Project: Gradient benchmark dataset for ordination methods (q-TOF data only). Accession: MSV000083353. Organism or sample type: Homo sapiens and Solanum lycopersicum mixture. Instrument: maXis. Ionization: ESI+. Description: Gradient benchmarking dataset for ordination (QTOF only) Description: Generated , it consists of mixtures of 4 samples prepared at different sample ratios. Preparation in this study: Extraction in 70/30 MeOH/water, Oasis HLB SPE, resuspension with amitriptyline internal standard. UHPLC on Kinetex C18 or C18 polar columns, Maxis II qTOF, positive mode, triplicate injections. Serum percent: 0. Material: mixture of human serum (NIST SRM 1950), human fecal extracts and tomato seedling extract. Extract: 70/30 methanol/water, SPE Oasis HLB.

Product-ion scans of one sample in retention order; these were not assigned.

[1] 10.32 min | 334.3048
<productMz>77.036 91.055 93.068 94.075 97.102 105.069 107.084 109.059 109.098 119.083 121.102 123.080 123.116 142.120 151.111 151.145 154.119 165.121 166.127 179.143 198.182 236.881 278.246 279.244 334.310</productMz>
<relInt>8 9 5 3 3 5 7 6 3 3 6 4 9 3 17 3 8 3 8 4 3 3 7 5 100</relInt>

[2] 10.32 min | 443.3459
<productMz>119.084 125.130 134.102 135.115 137.098 137.134 149.097 149.130 151.074 165.089 166.092 175.147 177.092 178.094 179.104 187.088 187.112 190.098 192.112 201.125 201.165 203.107 205.118 205.189 223.089 229.195 231.140 339.217</productMz>
<relInt>6 6 6 7 12 6 8 7 12 100 13 7 18 8 11 13 7 9 7 8 7 10 14 8 6 8 7 11</relInt>

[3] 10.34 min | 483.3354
<productMz>111.083 169.049 181.083 193.081 211.868 228.233 237.116 255.118 255.231 256.264 283.262 304.931 312.962 319.256 321.206 481.243 481.366</productMz>
<relInt>6 8 7 6 6 8 7 6 7 6 12 6 6 10 7 8 100</relInt>

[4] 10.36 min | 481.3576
<productMz>121.101 155.982 169.995 179.065 193.085 212.878 219.140 240.910 253.919 255.232 266.923 479.353 481.365</productMz>
<relInt>2 1 1 1 1 1 1 1 1 1 1 3 100</relInt>

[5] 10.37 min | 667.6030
<productMz>177.049 209.078 334.309 335.311 336.319 622.028 665.489</productMz>
<relInt>5 5 100 44 5 16 7</relInt>

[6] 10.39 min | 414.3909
<productMz>107.084 109.101 119.084 121.103 133.098 137.058 147.117 149.096 149.131 151.074 159.115 161.096 161.131 175.146 177.093 185.125 187.149 189.088 191.108 203.106 213.163 254.283 255.168 255.210 266.284 273.220 284.297 396.373</productMz>
<relInt>6 8 5 6 7 9 19 7 6 29 6 6 17 7 6 10 6 6 7 5 6 5 6 100 14 30 10 7</relInt>

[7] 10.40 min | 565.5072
<productMz>95.084 97.100 107.083 109.099 111.079 111.115 121.101 125.096 135.117 139.109 149.131 153.125 163.146 167.144 177.162 181.156 191.177 195.177 205.193 209.188 247.241 248.247 265.253 266.256 283.260 311.218 529.497 563.429</productMz>
<relInt>14 17 13 37 17 15 33 17 61 29 40 19 31 24 27 11 19 11 14 16 79 11 100 22 10 43 10 16</relInt>

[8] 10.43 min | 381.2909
<productMz>116.982 131.000 132.993 134.993 140.986 143.000 145.015 149.008 153.020 157.016 167.030 170.999 174.990 176.986 181.050 185.010 186.983 187.006 189.006 191.003 195.068 199.026 201.024 203.021 205.015 209.077 213.042 335.151</productMz>
<relInt>12 44 15 17 14 23 19 25 29 31 15 20 81 20 16 60 14 13 100 27 26 70 23 32 17 14 16 13</relInt>

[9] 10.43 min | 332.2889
<productMz>81.070 84.041 93.074 95.083 96.080 97.053 98.057 107.085 109.062 109.100 124.071 125.080 126.091 150.092 154.119 164.106 178.122 180.136 192.144 203.105 205.192 208.171 218.867 222.189 252.230 278.256 304.294 330.335</productMz>
<relInt>57 33 34 100 36 40 82 73 57 90 87 57 81 54 47 50 44 33 39 38 34 34 42 43 38 52 52 50</relInt>

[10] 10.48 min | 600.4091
<productMz>105.069 133.100 145.100 147.079 157.100 159.112 161.131 165.090 171.113 181.119 183.115 185.133 187.147 197.129 203.141 207.138 221.152 222.154 247.169 287.198 299.200 300.210 313.216 325.217 340.238 352.239 427.281 440.295</productMz>
<relInt>8 9 9 16 17 11 8 56 9 11 13 12 12 12 28 11 100 11 20 10 18 8 10 11 20 12 8 15</relInt>

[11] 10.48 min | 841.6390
<productMz>124.075 137.059 184.072 186.064 187.070 192.968 227.099 253.099 313.118 319.257 342.314 381.184 381.292 382.303 481.330 482.337 483.243 483.341 484.274 484.347 485.357 838.536</productMz>
<relInt>4 7 7 5 5 4 12 4 5 14 4 4 7 4 9 84 6 100 7 35 5 4</relInt>

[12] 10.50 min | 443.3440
<productMz>109.101 133.102 137.095 139.077 149.096 150.104 151.073 165.090 166.096 167.070 173.128 175.112 177.093 178.166 179.105 189.094 189.129 190.129 191.102 203.148 205.122 207.103 215.145 217.127 383.285 397.346 415.319 426.364</productMz>
<relInt>11 6 6 5 28 5 5 100 15 7 4 9 15 5 6 7 15 7 5 5 25 5 6 5 8 6 5 4</relInt>

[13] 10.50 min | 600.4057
<productMz>119.085 135.078 145.100 147.080 151.074 157.100 159.114 163.112 165.091 166.094 181.121 183.117 185.130 189.128 197.131 203.142 207.138 221.153 222.157 247.169 248.173 287.199 299.201 340.238 419.295 427.283 440.292 600.412</productMz>
<relInt>6 7 10 13 7 7 10 6 52 6 9 9 8 6 8 27 7 100 17 17 6 15 7 12 6 7 7 9</relInt>

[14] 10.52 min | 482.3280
<productMz>109.063 111.112 121.099 123.082 159.115 165.083 179.105 186.063 187.069 204.072 223.104 227.105 228.226 237.117 255.227 299.069 310.958 319.183 319.218 319.261 320.264 350.238 364.270</productMz>
<relInt>4 5 6 5 5 5 6 22 13 6 4 16 8 4 5 5 6 6 6 100 22 6 4</relInt>

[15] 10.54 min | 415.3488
<productMz>151.074 152.078 161.132 177.088 191.106 192.110 205.122 255.212 273.222</productMz>
<relInt>100 11 14 8 34 6 10 9 10</relInt>

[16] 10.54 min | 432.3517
<productMz>150.067 151.074 152.080 177.093 189.088 191.105 192.110 414.347 415.356 416.351</productMz>
<relInt>24 100 16 6 5 28 7 59 17 4</relInt>

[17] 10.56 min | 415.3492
<productMz>123.079 151.074 152.078 177.090 191.106 205.122</productMz>
<relInt>5 100 8 10 33 8</relInt>

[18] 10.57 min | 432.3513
<productMz>150.067 151.074 152.079 191.105 205.121 414.348 415.352</productMz>
<relInt>24 100 18 26 4 49 16</relInt>

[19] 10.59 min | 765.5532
<productMz>215.178 245.154 261.183 309.258 310.260 337.253 338.256 339.267 355.262 356.266 357.278 358.280 373.273 374.277 729.545 730.546</productMz>
<relInt>5 7 5 19 6 17 4 7 83 19 100 20 17 5 20 11</relInt>

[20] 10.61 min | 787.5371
<productMz>184.073 185.076 395.255 524.505 787.547</productMz>
<relInt>86 6 8 7 100</relInt>

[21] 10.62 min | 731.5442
<productMz>109.097 134.980 149.126 161.132 181.125 184.073 195.135 201.160 215.186 229.187 243.210 247.169 261.181 275.201 289.153 309.254 339.265 355.267 357.278 358.281 359.284 454.343</productMz>
<relInt>5 5 4 4 4 24 7 7 4 5 6 7 5 13 7 6 6 7 100 27 5 5</relInt>

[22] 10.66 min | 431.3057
<productMz>122.072 150.068 151.074 152.078 163.080 175.075 189.091 191.072 191.106 192.114 203.108 205.121 206.130 217.122 414.347 415.345 431.311</productMz>
<relInt>4 29 100 18 4 4 11 6 39 6 7 6 4 6 46 14 9</relInt>

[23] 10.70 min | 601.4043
<productMz>119.082 121.100 131.082 145.097 147.081 157.101 159.116 163.112 165.090 166.095 169.101 181.121 183.115 185.129 197.130 203.143 207.141 211.146 221.154 222.157 234.160 247.159 287.199 299.196 340.239 352.245 427.283 599.428</productMz>
<relInt>20 31 20 32 21 29 22 19 100 15 17 22 23 15 18 54 15 15 100 27 15 17 16 21 38 20 18 19</relInt>

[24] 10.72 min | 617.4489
<productMz>95.086 123.041 151.110 202.152 248.983 264.251 267.943 268.981 351.954 373.972 393.971 396.000 411.989 413.974 455.990 457.979 475.989 477.987 478.982 487.317 494.004 529.338 540.006 558.015 615.457</productMz>
<relInt>17 13 16 11 13 10 21 14 28 10 65 11 13 26 31 14 54 39 12 10 10 18 100 32 30</relInt>

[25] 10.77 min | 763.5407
<productMz>184.073 185.076 186.072 215.174 227.146 229.158 309.257 310.257 337.254 338.257 355.264 356.268 357.277 358.284 373.272 727.525 728.555</productMz>
<relInt>100 18 8 4 4 4 10 7 24 9 87 18 34 5 19 6 4</relInt>

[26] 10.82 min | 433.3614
<productMz>150.067 151.075 152.079 191.105 205.121</productMz>
<relInt>6 100 11 20 6</relInt>

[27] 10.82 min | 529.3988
<productMz>107.081 123.035 181.085 197.079 291.086 318.077 527.436 529.406</productMz>
<relInt>5 7 5 7 6 5 6 100</relInt>

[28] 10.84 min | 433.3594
<productMz>123.080 151.074 152.078 191.107 205.122</productMz>
<relInt>5 100 10 18 7</relInt>

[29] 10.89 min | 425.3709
<productMz>95.068 95.084 105.074 109.100 119.082 123.109 133.100 135.118 137.098 137.129 147.118 149.105 161.133 163.148 165.090 176.152 177.158 187.148 189.089 189.157 191.111 191.184 203.181 205.121 216.181 229.194 251.127 407.354</productMz>
<relInt>7 8 7 7 9 8 7 8 10 15 19 6 12 12 100 7 7 6 9 6 7 10 6 6 6 7 6 6</relInt>

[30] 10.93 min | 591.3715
<productMz>121.100 142.936 149.097 184.074 204.044 206.063 207.043 207.070 218.062 231.206 250.053 307.072 309.075 321.244 470.286 470.344 471.345 573.372 589.429 591.374</productMz>
<relInt>8 38 4 8 16 100 6 12 5 4 5 43 6 5 5 46 10 13 5 12</relInt>
